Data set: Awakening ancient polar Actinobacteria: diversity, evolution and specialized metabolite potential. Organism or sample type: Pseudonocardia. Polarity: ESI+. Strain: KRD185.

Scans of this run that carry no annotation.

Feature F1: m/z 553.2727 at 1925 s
#MZ,I(rel) (%)
173.1026,6
199.1529,6
202.2442,7
284.0672,16
348.9653,6
389.8095,9
431.2358,100
432.2394,32
448.0968,7
466.4239,6

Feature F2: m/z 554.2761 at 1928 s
#MZ,I(rel) (%)
202.2424,12
257.1637,10
257.1853,8
284.0667,23
373.4586,7
389.8260,12
431.2357,100
432.2393,32
448.0881,10
537.7798,8

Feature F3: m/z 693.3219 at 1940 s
#MZ,I(rel) (%)
202.2447,8
284.0667,15
309.1106,50
389.8224,6
389.8442,8
407.1992,100
408.2029,20
571.2828,28
572.4207,11
645.2949,9

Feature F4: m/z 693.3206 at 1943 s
#MZ,I(rel) (%)
202.2472,5
257.1507,4
284.0666,10
309.1107,43
310.1144,5
389.8331,6
407.1994,100
408.2021,19
571.2842,17
645.2938,5

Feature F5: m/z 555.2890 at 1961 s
#MZ,I(rel) (%)
202.2486,4
257.1084,4
284.0665,8
389.8093,6
418.7308,3
432.2359,4
433.2516,100
434.2548,32
448.0976,4
472.7041,4

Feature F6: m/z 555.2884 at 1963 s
#MZ,I(rel) (%)
173.1022,3
202.2468,5
257.1188,3
284.0671,8
329.1777,4
389.7946,6
433.2515,100
434.2553,33
448.0481,5
472.7387,5

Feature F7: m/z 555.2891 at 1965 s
#MZ,I(rel) (%)
202.2454,5
263.1807,4
284.0674,9
335.2082,3
389.8064,7
433.2515,100
434.2549,22

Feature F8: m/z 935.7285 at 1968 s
#MZ,I(rel) (%)
284.0667,23
329.1595,12
335.2209,12
389.7961,15
448.0231,11
639.4973,100
640.4987,35
645.1531,15
653.4764,83
654.4778,22

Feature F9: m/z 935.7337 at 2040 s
#MZ,I(rel) (%)
284.0675,12
337.2361,8
639.4972,100
640.5013,39
641.5062,8
653.4760,51
654.4802,23
655.4915,41
656.4955,12
657.5092,18

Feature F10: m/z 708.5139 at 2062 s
#MZ,I(rel) (%)
202.2497,11
228.7432,5
257.1297,7
284.0670,18
301.3587,6
389.8160,14
448.1562,8
607.3914,25
645.3405,12
663.4545,100

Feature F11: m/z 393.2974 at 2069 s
#MZ,I(rel) (%)
149.0233,62
150.0267,32
167.0342,11
202.2510,10
228.7497,7
280.1620,8
281.1718,100
282.1754,8
284.0661,17
389.8213,9

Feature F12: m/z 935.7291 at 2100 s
#MZ,I(rel) (%)
284.0663,11
333.2038,8
389.8218,8
639.4954,100
640.4991,32
645.2582,7
651.4578,6
653.4743,50
654.4775,21
655.4872,7
